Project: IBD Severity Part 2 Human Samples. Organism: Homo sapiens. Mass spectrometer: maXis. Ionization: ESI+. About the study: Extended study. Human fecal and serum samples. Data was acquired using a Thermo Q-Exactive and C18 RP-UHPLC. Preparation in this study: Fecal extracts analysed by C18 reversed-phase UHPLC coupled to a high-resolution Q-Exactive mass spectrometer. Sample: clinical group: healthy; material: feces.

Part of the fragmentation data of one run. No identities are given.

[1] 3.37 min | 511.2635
Masse 116.071 Int. 77, Masse 120.080 Int. 108, Masse 123.041 Int. 37, Masse 129.099 Int. 46, Masse 159.087 Int. 46, Masse 165.090 Int. 34, Masse 187.146 Int. 36, Masse 201.124 Int. 33, Masse 226.086 Int. 51, Masse 229.157 Int. 85, Masse 239.143 Int. 36, Masse 263.113 Int. 57, Masse 286.108 Int. 37, Masse 303.156 Int. 42, Masse 372.196 Int. 39, Masse 396.217 Int. 34, Masse 452.199 Int. 53, Masse 511.256 Int. 999

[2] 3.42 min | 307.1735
Masse 91.055 Int. 91, Masse 96.081 Int. 110, Masse 106.068 Int. 62, Masse 109.993 Int. 52, Masse 120.082 Int. 117, Masse 122.068 Int. 94, Masse 123.066 Int. 55, Masse 124.074 Int. 176, Masse 130.067 Int. 65, Masse 136.074 Int. 999, Masse 137.076 Int. 57, Masse 138.091 Int. 368, Masse 139.091 Int. 61, Masse 152.071 Int. 70, Masse 164.070 Int. 652, Masse 165.069 Int. 67, Masse 190.084 Int. 56, Masse 261.101 Int. 54

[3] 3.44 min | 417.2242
Masse 86.096 Int. 329, Masse 120.011 Int. 263, Masse 127.123 Int. 91, Masse 142.067 Int. 62, Masse 146.028 Int. 294, Masse 155.118 Int. 999, Masse 156.102 Int. 85, Masse 156.119 Int. 95, Masse 174.022 Int. 70, Masse 183.112 Int. 105, Masse 191.047 Int. 126, Masse 215.082 Int. 60, Masse 241.099 Int. 66, Masse 250.191 Int. 141, Masse 276.140 Int. 106, Masse 278.187 Int. 72, Masse 296.197 Int. 260, Masse 328.165 Int. 121

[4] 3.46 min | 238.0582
Masse 91.060 Int. 40, Masse 105.070 Int. 64, Masse 109.012 Int. 49, Masse 128.048 Int. 81, Masse 134.019 Int. 51, Masse 146.004 Int. 45, Masse 160.021 Int. 111, Masse 176.016 Int. 107, Masse 178.031 Int. 333, Masse 179.039 Int. 999, Masse 180.041 Int. 59, Masse 181.033 Int. 83, Masse 192.048 Int. 46, Masse 193.018 Int. 62

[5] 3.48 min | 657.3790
Masse 654.297 Int. 999

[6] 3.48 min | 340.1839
Masse 84.081 Int. 331, Masse 116.072 Int. 255, Masse 124.075 Int. 296, Masse 147.083 Int. 217, Masse 164.070 Int. 934, Masse 165.074 Int. 465, Masse 192.052 Int. 231, Masse 258.167 Int. 196, Masse 296.154 Int. 245, Masse 297.088 Int. 220, Masse 337.664 Int. 327, Masse 338.167 Int. 289, Masse 340.179 Int. 999

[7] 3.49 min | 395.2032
Masse 56.965 Int. 63, Masse 107.061 Int. 52, Masse 110.072 Int. 53, Masse 120.080 Int. 161, Masse 150.088 Int. 61, Masse 167.061 Int. 44, Masse 177.060 Int. 46, Masse 180.100 Int. 106, Masse 196.113 Int. 43, Masse 198.088 Int. 48, Masse 201.125 Int. 51, Masse 212.109 Int. 68, Masse 226.124 Int. 253, Masse 227.129 Int. 52, Masse 263.133 Int. 46, Masse 271.120 Int. 999, Masse 272.129 Int. 495, Masse 273.132 Int. 59

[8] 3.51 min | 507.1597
Masse 95.060 Int. 59, Masse 116.071 Int. 65, Masse 129.105 Int. 58, Masse 130.088 Int. 71, Masse 137.025 Int. 60, Masse 162.090 Int. 62, Masse 166.089 Int. 62, Masse 180.101 Int. 161, Masse 197.083 Int. 58, Masse 200.140 Int. 58, Masse 243.088 Int. 455, Masse 244.092 Int. 70, Masse 265.069 Int. 999, Masse 266.071 Int. 195, Masse 269.126 Int. 58, Masse 287.048 Int. 82, Masse 299.040 Int. 75, Masse 335.075 Int. 128

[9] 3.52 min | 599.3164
Masse 86.095 Int. 413, Masse 107.049 Int. 418, Masse 120.085 Int. 345, Masse 127.038 Int. 295, Masse 130.084 Int. 281, Masse 173.129 Int. 364, Masse 183.113 Int. 300, Masse 212.102 Int. 404, Masse 243.087 Int. 999, Masse 264.142 Int. 325, Masse 325.034 Int. 364, Masse 339.166 Int. 763, Masse 352.141 Int. 468, Masse 359.092 Int. 335, Masse 359.155 Int. 846, Masse 464.135 Int. 281, Masse 541.109 Int. 300, Masse 581.293 Int. 463

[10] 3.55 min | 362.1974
Masse 101.025 Int. 651, Masse 107.050 Int. 901, Masse 111.081 Int. 619, Masse 124.076 Int. 695, Masse 130.064 Int. 684, Masse 133.067 Int. 771, Masse 137.060 Int. 967, Masse 230.043 Int. 803, Masse 231.070 Int. 728, Masse 300.151 Int. 651, Masse 359.687 Int. 999, Masse 360.193 Int. 782

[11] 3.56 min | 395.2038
Masse 120.079 Int. 227, Masse 124.076 Int. 109, Masse 166.085 Int. 53, Masse 167.085 Int. 46, Masse 211.106 Int. 67, Masse 212.108 Int. 400, Masse 225.118 Int. 48, Masse 226.122 Int. 163, Masse 251.080 Int. 46, Masse 256.093 Int. 44, Masse 267.072 Int. 51, Masse 271.121 Int. 999, Masse 272.126 Int. 358, Masse 273.130 Int. 101, Masse 274.130 Int. 44, Masse 281.057 Int. 60, Masse 290.061 Int. 42, Masse 301.158 Int. 46

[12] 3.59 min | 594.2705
Masse 110.068 Int. 37, Masse 120.081 Int. 90, Masse 180.073 Int. 45, Masse 180.100 Int. 180, Masse 187.108 Int. 52, Masse 215.142 Int. 49, Masse 274.084 Int. 83, Masse 290.132 Int. 89, Masse 292.094 Int. 999, Masse 293.098 Int. 166, Masse 294.092 Int. 53, Masse 303.167 Int. 77, Masse 330.156 Int. 50, Masse 448.125 Int. 46, Masse 459.535 Int. 38, Masse 493.252 Int. 48, Masse 591.309 Int. 143, Masse 592.310 Int. 63

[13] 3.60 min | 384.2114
Masse 81.034 Int. 193, Masse 120.079 Int. 265, Masse 124.079 Int. 219, Masse 167.086 Int. 242, Masse 173.999 Int. 225, Masse 186.100 Int. 277, Masse 225.101 Int. 265, Masse 251.144 Int. 209, Masse 260.135 Int. 477, Masse 265.150 Int. 232, Masse 327.168 Int. 248, Masse 354.144 Int. 202, Masse 359.215 Int. 232, Masse 359.685 Int. 271, Masse 381.699 Int. 999, Masse 382.190 Int. 343, Masse 382.251 Int. 255

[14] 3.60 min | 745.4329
Masse 129.049 Int. 999, Masse 370.178 Int. 872, Masse 398.187 Int. 816, Masse 408.132 Int. 872, Masse 419.163 Int. 928, Masse 496.195 Int. 928, Masse 560.100 Int. 844, Masse 648.289 Int. 802, Masse 655.071 Int. 816, Masse 671.584 Int. 802

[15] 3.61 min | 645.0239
Masse 159.082 Int. 305, Masse 199.093 Int. 256, Masse 215.139 Int. 318, Masse 226.952 Int. 274, Masse 287.137 Int. 287, Masse 303.173 Int. 314, Masse 388.696 Int. 256, Masse 468.567 Int. 270, Masse 569.067 Int. 256, Masse 582.276 Int. 287, Masse 626.321 Int. 270, Masse 643.229 Int. 323, Masse 643.333 Int. 999, Masse 645.015 Int. 628

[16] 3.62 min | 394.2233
Masse 96.081 Int. 37, Masse 120.081 Int. 47, Masse 121.089 Int. 31, Masse 124.075 Int. 286, Masse 138.091 Int. 54, Masse 180.102 Int. 999, Masse 181.104 Int. 139, Masse 303.170 Int. 66

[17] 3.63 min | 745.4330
Masse 129.049 Int. 65, Masse 180.097 Int. 69, Masse 219.107 Int. 52, Masse 229.153 Int. 46, Masse 399.160 Int. 42, Masse 421.324 Int. 45, Masse 450.708 Int. 58, Masse 622.037 Int. 48, Masse 644.008 Int. 46, Masse 679.603 Int. 41, Masse 743.139 Int. 47, Masse 745.422 Int. 999

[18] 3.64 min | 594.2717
Masse 86.101 Int. 44, Masse 110.071 Int. 54, Masse 120.081 Int. 64, Masse 180.104 Int. 103, Masse 187.109 Int. 36, Masse 274.086 Int. 71, Masse 292.097 Int. 999, Masse 293.101 Int. 239, Masse 294.091 Int. 64, Masse 303.167 Int. 63, Masse 304.172 Int. 43, Masse 327.140 Int. 33, Masse 343.166 Int. 247, Masse 344.169 Int. 45, Masse 362.167 Int. 37, Masse 422.211 Int. 34, Masse 491.462 Int. 39, Masse 591.307 Int. 40

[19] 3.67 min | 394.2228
Masse 120.082 Int. 36, Masse 124.075 Int. 218, Masse 180.102 Int. 999, Masse 181.105 Int. 116, Masse 303.171 Int. 42

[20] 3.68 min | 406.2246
Masse 70.066 Int. 186, Masse 84.081 Int. 192, Masse 160.117 Int. 155, Masse 166.084 Int. 350, Masse 180.103 Int. 264, Masse 188.073 Int. 181, Masse 205.103 Int. 158, Masse 206.117 Int. 241, Masse 210.092 Int. 179, Masse 225.141 Int. 158, Masse 240.176 Int. 171, Masse 245.128 Int. 163, Masse 261.131 Int. 228, Masse 279.133 Int. 999, Masse 280.134 Int. 207, Masse 295.166 Int. 212, Masse 325.085 Int. 212, Masse 404.219 Int. 215

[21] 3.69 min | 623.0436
Masse 168.003 Int. 44, Masse 289.942 Int. 57, Masse 291.938 Int. 52, Masse 331.953 Int. 109, Masse 351.957 Int. 85, Masse 393.969 Int. 229, Masse 413.980 Int. 145, Masse 415.970 Int. 127, Masse 455.987 Int. 189, Masse 457.985 Int. 68, Masse 475.993 Int. 212, Masse 477.990 Int. 360, Masse 540.007 Int. 999, Masse 541.009 Int. 102, Masse 558.017 Int. 293

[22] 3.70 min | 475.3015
Masse 70.065 Int. 535, Masse 72.082 Int. 158, Masse 86.098 Int. 86, Masse 110.072 Int. 83, Masse 120.080 Int. 999, Masse 129.103 Int. 59, Masse 166.088 Int. 58, Masse 180.104 Int. 60, Masse 217.133 Int. 59, Masse 219.147 Int. 138, Masse 229.154 Int. 948, Masse 230.159 Int. 123, Masse 242.118 Int. 75, Masse 245.134 Int. 68, Masse 268.130 Int. 62, Masse 304.120 Int. 92, Masse 307.130 Int. 69, Masse 331.165 Int. 67

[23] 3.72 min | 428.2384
Masse 84.077 Int. 550, Masse 86.097 Int. 702, Masse 120.081 Int. 430, Masse 157.133 Int. 834, Masse 180.096 Int. 449, Masse 256.097 Int. 493, Masse 301.140 Int. 474, Masse 311.188 Int. 423, Masse 326.150 Int. 360, Masse 341.177 Int. 392, Masse 345.661 Int. 537, Masse 369.912 Int. 367, Masse 425.217 Int. 999, Masse 425.294 Int. 436, Masse 425.723 Int. 487, Masse 426.187 Int. 746, Masse 426.222 Int. 733

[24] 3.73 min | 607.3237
Masse 123.077 Int. 35, Masse 187.110 Int. 51, Masse 215.124 Int. 40, Masse 343.165 Int. 999, Masse 344.170 Int. 270, Masse 345.168 Int. 59, Masse 419.117 Int. 34, Masse 438.204 Int. 41, Masse 451.110 Int. 34, Masse 464.219 Int. 122, Masse 465.219 Int. 95, Masse 466.232 Int. 159, Masse 467.241 Int. 48, Masse 482.228 Int. 85, Masse 483.238 Int. 51, Masse 505.334 Int. 37, Masse 589.296 Int. 79, Masse 604.347 Int. 38

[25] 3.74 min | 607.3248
Masse 120.079 Int. 48, Masse 145.048 Int. 40, Masse 180.099 Int. 47, Masse 229.150 Int. 45, Masse 303.165 Int. 59, Masse 313.145 Int. 39, Masse 343.166 Int. 999, Masse 344.169 Int. 330, Masse 345.174 Int. 99, Masse 439.204 Int. 45, Masse 450.211 Int. 44, Masse 464.212 Int. 128, Masse 465.224 Int. 132, Masse 466.230 Int. 114, Masse 482.234 Int. 54, Masse 483.234 Int. 40, Masse 484.241 Int. 40, Masse 589.294 Int. 53

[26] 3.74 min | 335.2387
Masse 91.055 Int. 145, Masse 105.070 Int. 311, Masse 115.056 Int. 92, Masse 117.061 Int. 74, Masse 118.078 Int. 64, Masse 120.077 Int. 70, Masse 130.066 Int. 912, Masse 132.085 Int. 54, Masse 133.101 Int. 999, Masse 134.106 Int. 95, Masse 144.080 Int. 361, Masse 183.035 Int. 68, Masse 206.927 Int. 57, Masse 226.128 Int. 94, Masse 242.114 Int. 70, Masse 278.057 Int. 59

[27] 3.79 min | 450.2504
Masse 70.064 Int. 532, Masse 124.070 Int. 587, Masse 129.101 Int. 587, Masse 171.109 Int. 587, Masse 180.103 Int. 733, Masse 237.101 Int. 999, Masse 271.123 Int. 825, Masse 320.170 Int. 697, Masse 326.129 Int. 907, Masse 341.233 Int. 523, Masse 347.131 Int. 789, Masse 419.187 Int. 532, Masse 430.186 Int. 742, Masse 433.210 Int. 523, Masse 447.239 Int. 935, Masse 448.224 Int. 587

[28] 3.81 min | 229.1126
Masse 91.054 Int. 132, Masse 116.049 Int. 222, Masse 117.057 Int. 111, Masse 118.065 Int. 173, Masse 130.067 Int. 76, Masse 132.080 Int. 152, Masse 144.069 Int. 65, Masse 147.091 Int. 72, Masse 157.076 Int. 256, Masse 159.091 Int. 999, Masse 160.093 Int. 109, Masse 170.071 Int. 113, Masse 171.079 Int. 346, Masse 174.103 Int. 97, Masse 175.086 Int. 68, Masse 186.102 Int. 719, Masse 187.105 Int. 70, Masse 201.113 Int. 117

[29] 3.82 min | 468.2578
Masse 86.095 Int. 58, Masse 120.079 Int. 31, Masse 180.100 Int. 48, Masse 182.093 Int. 46, Masse 211.133 Int. 34, Masse 225.136 Int. 33, Masse 229.112 Int. 30, Masse 271.136 Int. 51, Masse 285.161 Int. 183, Masse 343.165 Int. 134, Masse 344.173 Int. 999, Masse 345.176 Int. 161, Masse 346.185 Int. 50, Masse 466.285 Int. 45

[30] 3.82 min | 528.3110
Masse 70.064 Int. 72, Masse 110.068 Int. 64, Masse 136.075 Int. 82, Masse 180.103 Int. 149, Masse 201.120 Int. 91, Masse 229.109 Int. 147, Masse 247.974 Int. 59, Masse 259.041 Int. 59, Masse 260.150 Int. 59, Masse 268.131 Int. 70, Masse 303.167 Int. 68, Masse 321.061 Int. 65, Masse 387.264 Int. 76, Masse 412.321 Int. 999, Masse 413.321 Int. 219, Masse 430.336 Int. 125, Masse 510.286 Int. 464, Masse 511.294 Int. 212

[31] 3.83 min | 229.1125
Masse 91.054 Int. 196, Masse 103.054 Int. 116, Masse 116.050 Int. 209, Masse 117.057 Int. 76, Masse 118.065 Int. 218, Masse 130.065 Int. 107, Masse 132.080 Int. 156, Masse 144.068 Int. 99, Masse 146.083 Int. 73, Masse 147.092 Int. 81, Masse 157.075 Int. 291, Masse 159.091 Int. 999, Masse 160.094 Int. 101, Masse 170.071 Int. 129, Masse 171.079 Int. 371, Masse 174.102 Int. 128, Masse 175.087 Int. 70, Masse 186.102 Int. 524

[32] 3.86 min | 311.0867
Masse 65.038 Int. 53, Masse 92.049 Int. 388, Masse 93.053 Int. 44, Masse 99.058 Int. 31, Masse 108.044 Int. 551, Masse 110.060 Int. 30, Masse 127.050 Int. 39, Masse 141.053 Int. 84, Masse 154.061 Int. 141, Masse 155.068 Int. 56, Masse 156.012 Int. 276, Masse 156.077 Int. 999, Masse 157.078 Int. 79, Masse 173.057 Int. 199, Masse 218.021 Int. 68, Masse 229.072 Int. 32, Masse 245.102 Int. 61

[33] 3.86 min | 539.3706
Masse 129.103 Int. 125, Masse 130.086 Int. 159, Masse 142.025 Int. 504, Masse 145.102 Int. 123, Masse 161.135 Int. 179, Masse 229.108 Int. 150, Masse 255.210 Int. 331, Masse 256.216 Int. 287, Masse 361.097 Int. 113, Masse 380.330 Int. 248, Masse 398.342 Int. 999, Masse 399.338 Int. 186, Masse 416.354 Int. 609, Masse 454.126 Int. 208, Masse 478.309 Int. 692, Masse 479.319 Int. 125, Masse 521.354 Int. 115, Masse 537.258 Int. 176

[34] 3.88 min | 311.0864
Masse 65.039 Int. 62, Masse 80.049 Int. 40, Masse 92.049 Int. 420, Masse 93.055 Int. 43, Masse 108.044 Int. 725, Masse 109.047 Int. 42, Masse 124.050 Int. 40, Masse 127.050 Int. 49, Masse 141.053 Int. 100, Masse 154.061 Int. 176, Masse 155.068 Int. 52, Masse 156.011 Int. 226, Masse 156.077 Int. 999, Masse 157.079 Int. 61, Masse 173.058 Int. 135, Masse 218.023 Int. 53, Masse 230.080 Int. 52, Masse 245.103 Int. 74

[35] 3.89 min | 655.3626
Masse 133.087 Int. 667, Masse 143.069 Int. 422, Masse 244.127 Int. 376, Masse 303.170 Int. 431, Masse 311.080 Int. 467, Masse 333.061 Int. 376, Masse 334.064 Int. 396, Masse 349.033 Int. 387, Masse 412.314 Int. 447, Masse 443.313 Int. 999, Masse 472.343 Int. 964, Masse 481.262 Int. 356, Masse 594.324 Int. 427, Masse 652.331 Int. 999, Masse 652.841 Int. 788, Masse 653.296 Int. 527, Masse 653.347 Int. 331, Masse 653.833 Int. 346

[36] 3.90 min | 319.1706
Masse 79.055 Int. 73, Masse 106.065 Int. 226, Masse 120.081 Int. 102, Masse 124.076 Int. 108, Masse 132.080 Int. 71, Masse 134.060 Int. 337, Masse 135.067 Int. 86, Masse 136.075 Int. 64, Masse 148.075 Int. 999, Masse 149.080 Int. 83, Masse 152.071 Int. 62, Masse 166.086 Int. 546, Masse 175.027 Int. 86, Masse 176.071 Int. 127, Masse 194.080 Int. 297, Masse 233.047 Int. 170, Masse 251.059 Int. 245, Masse 269.069 Int. 162

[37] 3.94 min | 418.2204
Masse 84.080 Int. 51, Masse 120.085 Int. 87, Masse 124.077 Int. 59, Masse 225.097 Int. 51, Masse 235.120 Int. 109, Masse 259.061 Int. 53, Masse 265.076 Int. 46, Masse 268.076 Int. 52, Masse 294.137 Int. 999, Masse 295.139 Int. 256, Masse 318.999 Int. 48

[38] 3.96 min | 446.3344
Masse 86.097 Int. 36, Masse 100.076 Int. 90, Masse 128.071 Int. 210, Masse 140.106 Int. 38, Masse 145.100 Int. 33, Masse 166.087 Int. 35, Masse 253.198 Int. 36, Masse 255.209 Int. 38, Masse 271.209 Int. 61, Masse 428.316 Int. 999, Masse 429.320 Int. 448, Masse 430.329 Int. 72

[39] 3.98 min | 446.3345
Masse 84.079 Int. 53, Masse 100.074 Int. 53, Masse 120.081 Int. 80, Masse 128.071 Int. 217, Masse 159.117 Int. 50, Masse 180.104 Int. 79, Masse 196.114 Int. 56, Masse 216.104 Int. 57, Masse 253.194 Int. 77, Masse 272.212 Int. 56, Masse 311.101 Int. 56, Masse 331.657 Int. 51, Masse 333.119 Int. 50, Masse 358.156 Int. 48, Masse 428.315 Int. 999, Masse 429.279 Int. 52, Masse 429.321 Int. 337, Masse 430.323 Int. 77

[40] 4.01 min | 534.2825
Masse 84.080 Int. 62, Masse 120.079 Int. 58, Masse 140.106 Int. 55, Masse 363.106 Int. 72, Masse 393.204 Int. 101, Masse 411.221 Int. 433, Masse 412.229 Int. 79, Masse 429.233 Int. 716, Masse 430.234 Int. 313, Masse 447.244 Int. 683, Masse 448.248 Int. 212, Masse 449.247 Int. 95, Masse 465.253 Int. 999, Masse 466.256 Int. 349, Masse 472.202 Int. 60, Masse 493.249 Int. 55, Masse 513.263 Int. 56, Masse 532.274 Int. 133

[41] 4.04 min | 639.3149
Masse 86.095 Int. 52, Masse 110.069 Int. 48, Masse 112.086 Int. 49, Masse 229.156 Int. 51, Masse 301.151 Int. 72, Masse 335.113 Int. 46, Masse 337.156 Int. 46, Masse 345.144 Int. 999, Masse 346.152 Int. 160, Masse 347.161 Int. 58, Masse 360.116 Int. 59, Masse 365.146 Int. 42, Masse 440.187 Int. 74, Masse 470.225 Int. 150, Masse 471.228 Int. 44, Masse 480.209 Int. 59, Masse 499.657 Int. 44, Masse 602.020 Int. 66

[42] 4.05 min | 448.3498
Masse 100.074 Int. 53, Masse 128.070 Int. 356, Masse 133.099 Int. 48, Masse 135.116 Int. 53, Masse 145.100 Int. 57, Masse 159.117 Int. 62, Masse 161.131 Int. 112, Masse 253.195 Int. 80, Masse 255.211 Int. 109, Masse 273.223 Int. 133, Masse 275.228 Int. 47, Masse 383.295 Int. 55, Masse 412.320 Int. 52, Masse 428.317 Int. 999, Masse 429.320 Int. 282, Masse 430.332 Int. 607, Masse 431.334 Int. 219, Masse 446.326 Int. 55

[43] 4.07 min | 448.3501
Masse 100.075 Int. 45, Masse 128.070 Int. 126, Masse 161.132 Int. 43, Masse 273.221 Int. 49, Masse 428.316 Int. 43, Masse 430.332 Int. 999, Masse 431.335 Int. 333, Masse 432.339 Int. 47

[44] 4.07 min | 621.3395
Masse 373.176 Int. 999, Masse 374.179 Int. 211, Masse 393.969 Int. 103, Masse 413.977 Int. 56, Masse 415.974 Int. 81, Masse 455.984 Int. 111, Masse 464.216 Int. 166, Masse 465.224 Int. 228, Masse 466.233 Int. 159, Masse 475.994 Int. 98, Masse 477.990 Int. 176, Masse 496.245 Int. 125, Masse 497.249 Int. 127, Masse 540.004 Int. 658, Masse 541.005 Int. 67, Masse 558.017 Int. 192, Masse 589.304 Int. 138, Masse 590.304 Int. 50

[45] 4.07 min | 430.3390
Masse 100.074 Int. 207, Masse 107.083 Int. 90, Masse 128.070 Int. 999, Masse 129.071 Int. 127, Masse 140.109 Int. 110, Masse 161.133 Int. 292, Masse 166.087 Int. 144, Masse 177.130 Int. 94, Masse 180.102 Int. 95, Masse 247.091 Int. 96, Masse 255.212 Int. 189, Masse 256.215 Int. 101, Masse 273.223 Int. 167, Masse 276.106 Int. 89, Masse 304.118 Int. 211, Masse 307.128 Int. 102, Masse 413.322 Int. 135, Masse 428.316 Int. 704

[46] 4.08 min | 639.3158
Masse 70.064 Int. 64, Masse 86.096 Int. 128, Masse 101.070 Int. 53, Masse 104.050 Int. 58, Masse 166.087 Int. 55, Masse 185.165 Int. 86, Masse 228.135 Int. 61, Masse 229.152 Int. 144, Masse 261.124 Int. 53, Masse 345.143 Int. 999, Masse 346.149 Int. 334, Masse 369.249 Int. 55, Masse 470.241 Int. 59, Masse 514.219 Int. 53, Masse 515.230 Int. 107, Masse 516.221 Int. 73, Masse 602.037 Int. 51, Masse 639.321 Int. 61

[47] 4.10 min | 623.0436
Masse 373.176 Int. 999, Masse 374.180 Int. 273, Masse 393.971 Int. 84, Masse 413.976 Int. 62, Masse 415.975 Int. 61, Masse 455.987 Int. 82, Masse 457.988 Int. 53, Masse 464.217 Int. 287, Masse 465.225 Int. 289, Masse 466.231 Int. 196, Masse 475.993 Int. 127, Masse 477.990 Int. 196, Masse 496.244 Int. 163, Masse 497.251 Int. 147, Masse 540.006 Int. 563, Masse 541.012 Int. 66, Masse 558.019 Int. 134, Masse 589.304 Int. 137

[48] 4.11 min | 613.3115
Masse 190.080 Int. 59, Masse 202.084 Int. 96, Masse 313.151 Int. 141, Masse 321.160 Int. 161, Masse 322.162 Int. 95, Masse 325.151 Int. 192, Masse 343.162 Int. 151, Masse 344.173 Int. 78, Masse 365.148 Int. 999, Masse 366.151 Int. 377, Masse 367.156 Int. 167, Masse 446.240 Int. 70, Masse 490.228 Int. 335, Masse 491.237 Int. 190, Masse 492.249 Int. 158, Masse 506.197 Int. 71, Masse 569.316 Int. 68, Masse 610.386 Int. 58

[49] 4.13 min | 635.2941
Masse 343.163 Int. 393, Masse 344.167 Int. 91, Masse 345.141 Int. 80, Masse 365.147 Int. 81, Masse 387.131 Int. 999, Masse 388.138 Int. 236, Masse 389.141 Int. 136, Masse 390.147 Int. 63, Masse 468.228 Int. 99, Masse 507.193 Int. 64, Masse 511.200 Int. 77, Masse 512.213 Int. 613, Masse 513.216 Int. 218, Masse 591.310 Int. 226, Masse 592.326 Int. 156, Masse 613.301 Int. 96, Masse 614.313 Int. 73, Masse 615.281 Int. 82

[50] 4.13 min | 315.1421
Masse 96.080 Int. 76, Masse 110.059 Int. 372, Masse 111.065 Int. 52, Masse 124.075 Int. 999, Masse 125.084 Int. 787, Masse 126.091 Int. 757, Masse 164.152 Int. 35, Masse 188.067 Int. 35, Masse 218.072 Int. 46, Masse 224.059 Int. 37, Masse 236.054 Int. 44, Masse 243.068 Int. 45, Masse 256.111 Int. 35, Masse 271.112 Int. 69, Masse 284.117 Int. 51, Masse 305.111 Int. 41, Masse 309.148 Int. 48, Masse 313.150 Int. 81

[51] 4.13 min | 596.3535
Masse 343.165 Int. 493, Masse 344.170 Int. 999, Masse 345.172 Int. 573, Masse 346.175 Int. 63, Masse 467.237 Int. 38, Masse 468.246 Int. 181, Masse 469.252 Int. 133, Masse 470.259 Int. 46, Masse 593.326 Int. 336, Masse 594.331 Int. 100

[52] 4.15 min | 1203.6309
Masse 591.318 Int. 408, Masse 592.323 Int. 194, Masse 613.300 Int. 999, Masse 614.301 Int. 347, Masse 615.310 Int. 72

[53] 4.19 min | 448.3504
Masse 100.075 Int. 40, Masse 128.070 Int. 288, Masse 161.132 Int. 52, Masse 255.210 Int. 37, Masse 273.221 Int. 40, Masse 430.332 Int. 999, Masse 431.335 Int. 324, Masse 432.338 Int. 45

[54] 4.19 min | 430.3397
Masse 100.076 Int. 141, Masse 119.085 Int. 44, Masse 128.070 Int. 999, Masse 129.072 Int. 87, Masse 140.106 Int. 70, Masse 145.100 Int. 39, Masse 147.117 Int. 79, Masse 149.134 Int. 37, Masse 156.102 Int. 107, Masse 158.118 Int. 45, Masse 161.132 Int. 218, Masse 162.136 Int. 46, Masse 255.212 Int. 154, Masse 273.220 Int. 162, Masse 274.227 Int. 33, Masse 412.319 Int. 47

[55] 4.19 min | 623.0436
Masse 289.945 Int. 48, Masse 291.939 Int. 57, Masse 331.953 Int. 70, Masse 351.958 Int. 76, Masse 353.954 Int. 51, Masse 393.972 Int. 132, Masse 413.977 Int. 110, Masse 415.975 Int. 134, Masse 455.986 Int. 158, Masse 475.996 Int. 226, Masse 477.991 Int. 378, Masse 540.004 Int. 999, Masse 541.012 Int. 119, Masse 558.017 Int. 353

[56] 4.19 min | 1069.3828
Masse 430.333 Int. 999, Masse 431.335 Int. 283, Masse 432.335 Int. 41, Masse 448.342 Int. 305, Masse 449.348 Int. 81, Masse 450.343 Int. 46

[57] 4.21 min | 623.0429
Masse 289.942 Int. 53, Masse 331.958 Int. 74, Masse 351.961 Int. 86, Masse 393.969 Int. 184, Masse 413.976 Int. 131, Masse 415.971 Int. 116, Masse 455.987 Int. 128, Masse 466.232 Int. 51, Masse 475.995 Int. 164, Masse 477.991 Int. 364, Masse 478.987 Int. 75, Masse 540.007 Int. 999, Masse 541.006 Int. 92, Masse 558.017 Int. 360

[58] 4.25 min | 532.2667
Masse 393.212 Int. 112, Masse 411.220 Int. 327, Masse 412.223 Int. 86, Masse 429.232 Int. 815, Masse 445.158 Int. 143, Masse 445.219 Int. 87, Masse 447.243 Int. 999, Masse 448.242 Int. 103, Masse 463.234 Int. 149, Masse 465.250 Int. 837, Masse 466.259 Int. 141, Masse 481.248 Int. 413, Masse 482.251 Int. 93, Masse 483.264 Int. 582, Masse 484.275 Int. 107, Masse 485.278 Int. 81, Masse 493.250 Int. 124, Masse 512.258 Int. 85

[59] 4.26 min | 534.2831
Masse 393.211 Int. 144, Masse 394.208 Int. 49, Masse 411.222 Int. 494, Masse 412.221 Int. 132, Masse 413.221 Int. 47, Masse 429.232 Int. 987, Masse 430.236 Int. 198, Masse 447.243 Int. 996, Masse 448.242 Int. 284, Masse 449.243 Int. 63, Masse 465.252 Int. 999, Masse 466.256 Int. 217, Masse 481.248 Int. 73, Masse 483.262 Int. 641, Masse 484.268 Int. 234, Masse 493.244 Int. 78, Masse 511.257 Int. 238, Masse 512.261 Int. 82

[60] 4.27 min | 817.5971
Masse 337.251 Int. 176, Masse 338.257 Int. 46, Masse 355.263 Int. 933, Masse 356.266 Int. 243, Masse 373.273 Int. 999, Masse 374.277 Int. 295, Masse 375.282 Int. 46, Masse 391.284 Int. 64

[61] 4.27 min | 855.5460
Masse 155.067 Int. 156, Masse 187.106 Int. 484, Masse 255.210 Int. 304, Masse 355.261 Int. 205, Masse 356.266 Int. 144, Masse 373.271 Int. 424, Masse 417.146 Int. 167, Masse 429.237 Int. 258, Masse 447.240 Int. 173, Masse 453.257 Int. 258, Masse 465.252 Int. 271, Masse 483.261 Int. 213, Masse 615.354 Int. 171, Masse 624.874 Int. 180, Masse 819.513 Int. 325, Masse 820.518 Int. 182, Masse 837.520 Int. 999, Masse 838.517 Int. 513

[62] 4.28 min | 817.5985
Masse 247.169 Int. 30, Masse 337.251 Int. 178, Masse 338.256 Int. 88, Masse 355.263 Int. 808, Masse 356.267 Int. 160, Masse 373.274 Int. 999, Masse 374.276 Int. 252, Masse 375.279 Int. 38, Masse 391.286 Int. 43, Masse 407.282 Int. 41

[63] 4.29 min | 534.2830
Masse 136.920 Int. 38, Masse 393.214 Int. 115, Masse 411.221 Int. 310, Masse 412.224 Int. 100, Masse 429.233 Int. 690, Masse 430.234 Int. 196, Masse 447.241 Int. 999, Masse 448.246 Int. 228, Masse 465.253 Int. 881, Masse 466.256 Int. 235, Masse 467.247 Int. 54, Masse 483.263 Int. 760, Masse 484.265 Int. 180, Masse 485.266 Int. 34, Masse 493.247 Int. 62, Masse 494.255 Int. 60, Masse 511.260 Int. 174, Masse 512.261 Int. 64

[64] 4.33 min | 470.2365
Masse 124.077 Int. 59, Masse 166.087 Int. 74, Masse 221.097 Int. 61, Masse 237.086 Int. 58, Masse 310.237 Int. 48, Masse 343.161 Int. 92, Masse 345.144 Int. 999, Masse 346.148 Int. 201, Masse 351.190 Int. 51, Masse 445.151 Int. 44, Masse 468.305 Int. 125

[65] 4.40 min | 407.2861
Masse 105.069 Int. 268, Masse 107.086 Int. 276, Masse 109.101 Int. 405, Masse 119.085 Int. 251, Masse 133.100 Int. 237, Masse 145.101 Int. 453, Masse 147.118 Int. 325, Masse 157.100 Int. 394, Masse 159.116 Int. 340, Masse 197.133 Int. 538, Masse 199.149 Int. 326, Masse 213.163 Int. 999, Masse 243.137 Int. 475, Masse 307.242 Int. 779, Masse 325.253 Int. 300, Masse 335.237 Int. 397, Masse 353.248 Int. 787, Masse 354.246 Int. 284

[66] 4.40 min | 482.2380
Masse 124.073 Int. 84, Masse 148.077 Int. 74, Masse 166.084 Int. 105, Masse 270.130 Int. 87, Masse 271.144 Int. 315, Masse 299.099 Int. 84, Masse 299.140 Int. 208, Masse 330.153 Int. 284, Masse 331.166 Int. 323, Masse 332.172 Int. 79, Masse 342.156 Int. 87, Masse 343.169 Int. 104, Masse 358.150 Int. 823, Masse 359.159 Int. 999, Masse 360.164 Int. 171, Masse 361.164 Int. 74, Masse 445.219 Int. 97, Masse 463.232 Int. 113

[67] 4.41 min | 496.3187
Masse 70.064 Int. 44, Masse 133.101 Int. 34, Masse 161.133 Int. 163, Masse 255.210 Int. 183, Masse 343.167 Int. 39, Masse 353.179 Int. 196, Masse 354.186 Int. 46, Masse 380.329 Int. 176, Masse 396.318 Int. 33, Masse 398.342 Int. 999, Masse 399.345 Int. 226, Masse 400.346 Int. 65, Masse 415.226 Int. 53, Masse 416.352 Int. 465, Masse 417.357 Int. 156, Masse 451.243 Int. 190

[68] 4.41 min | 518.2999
Masse 120.956 Int. 88, Masse 124.110 Int. 49, Masse 147.115 Int. 64, Masse 159.119 Int. 37, Masse 173.137 Int. 54, Masse 180.100 Int. 53, Masse 255.210 Int. 219, Masse 256.214 Int. 64, Masse 380.329 Int. 144, Masse 398.343 Int. 110, Masse 399.344 Int. 56, Masse 420.326 Int. 81, Masse 445.232 Int. 45, Masse 463.244 Int. 72, Masse 481.251 Int. 60, Masse 500.282 Int. 158, Masse 501.283 Int. 57, Masse 518.293 Int. 999

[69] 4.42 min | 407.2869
Masse 105.069 Int. 359, Masse 119.085 Int. 409, Masse 131.086 Int. 301, Masse 145.100 Int. 547, Masse 147.116 Int. 301, Masse 157.101 Int. 359, Masse 159.116 Int. 451, Masse 171.118 Int. 271, Masse 197.131 Int. 674, Masse 199.148 Int. 395, Masse 211.148 Int. 276, Masse 213.164 Int. 999, Masse 214.167 Int. 279, Masse 243.139 Int. 671, Masse 307.243 Int. 841, Masse 325.251 Int. 310, Masse 335.234 Int. 435, Masse 353.248 Int. 842

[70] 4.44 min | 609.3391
Masse 124.075 Int. 56, Masse 180.102 Int. 999, Masse 181.105 Int. 183, Masse 303.170 Int. 475, Masse 304.173 Int. 65, Masse 317.150 Int. 42, Masse 484.244 Int. 48

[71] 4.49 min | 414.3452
Masse 81.069 Int. 153, Masse 84.080 Int. 187, Masse 91.056 Int. 180, Masse 95.084 Int. 211, Masse 112.075 Int. 999, Masse 124.076 Int. 139, Masse 124.112 Int. 149, Masse 142.120 Int. 155, Masse 142.937 Int. 323, Masse 148.076 Int. 151, Masse 161.132 Int. 278, Masse 166.087 Int. 236, Masse 239.124 Int. 166, Masse 255.209 Int. 415, Masse 273.116 Int. 126, Masse 273.223 Int. 220, Masse 343.164 Int. 346, Masse 396.324 Int. 137

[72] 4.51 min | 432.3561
Masse 84.081 Int. 43, Masse 112.076 Int. 581, Masse 113.077 Int. 43, Masse 124.110 Int. 54, Masse 140.107 Int. 31, Masse 147.117 Int. 43, Masse 161.133 Int. 102, Masse 255.213 Int. 79, Masse 256.213 Int. 49, Masse 273.221 Int. 54, Masse 414.336 Int. 999, Masse 415.340 Int. 307, Masse 416.346 Int. 48

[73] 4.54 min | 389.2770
Masse 93.071 Int. 245, Masse 95.085 Int. 275, Masse 105.069 Int. 223, Masse 107.084 Int. 235, Masse 109.100 Int. 262, Masse 133.101 Int. 340, Masse 145.100 Int. 381, Masse 147.118 Int. 300, Masse 157.100 Int. 294, Masse 159.117 Int. 303, Masse 161.132 Int. 282, Masse 199.148 Int. 268, Masse 211.147 Int. 228, Masse 213.163 Int. 559, Masse 225.164 Int. 255, Masse 319.243 Int. 300, Masse 337.250 Int. 316, Masse 355.260 Int. 999

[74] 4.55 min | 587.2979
Masse 299.149 Int. 48, Masse 343.124 Int. 46, Masse 343.165 Int. 833, Masse 344.167 Int. 71, Masse 355.259 Int. 54, Masse 392.187 Int. 42, Masse 406.210 Int. 42, Masse 411.224 Int. 71, Masse 450.201 Int. 171, Masse 451.215 Int. 73, Masse 453.262 Int. 49, Masse 464.219 Int. 684, Masse 465.225 Int. 999, Masse 466.229 Int. 573, Masse 467.237 Int. 168, Masse 468.252 Int. 54, Masse 483.261 Int. 119, Masse 584.305 Int. 45
